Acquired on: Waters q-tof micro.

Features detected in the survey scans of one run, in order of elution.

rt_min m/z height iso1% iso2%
8.65 893.806 1.8e3 - -
8.65 919.812 1.7e3 - -
8.65 965.841 1.6e3 - -
8.66 960.889 5.2e3 34 -
8.66 1011.911 1.4e3 - -
8.66 973.892 4.0e3 - -
8.66 984.898 3.7e3 - -
8.66 981.814 2.1e3 - -
8.66 986.902 1.9e3 49 -
8.66 1006.833 1.9e3 33 -
8.66 1006.822 1.6e3 37 -
8.67 1010.912 2.0e3 - -
8.67 301.140 1.6e3 - -
8.67 990.855 1.6e3 - -
8.69 708.506 1.4e3 - -
8.69 935.871 2.4e3 35 -
8.69 989.845 1.6e3 - -
8.70 947.877 6.6e3 74 26
8.70 935.881 2.4e3 34 -
8.70 903.762 2.0e3 - -
8.70 1036.926 1.5e3 - -
8.71 369.349 1.4e3 - -
8.71 708.515 1.8e3 - -
8.71 722.511 1.7e3 - -
8.72 909.864 3.0e3 27 -
8.72 921.863 6.0e3 77 19
8.73 904.767 1.4e3 - -
8.74 301.143 1.8e3 - -
8.74 972.897 1.3e3 - -
8.75 946.882 2.0e3 - -
8.76 921.846 1.4e3 - -
8.76 288.922 1.4e3 - -
8.76 967.808 1.4e3 75 -
8.76 951.840 1.4e3 56 41
8.76 912.792 1.3e3 - -
8.77 890.857 1.8e3 - -
8.77 895.821 1.9e3 - -
8.78 892.861 1.7e3 - -
8.78 871.802 2.0e3 - -
8.79 885.774 7.9e3 55 26
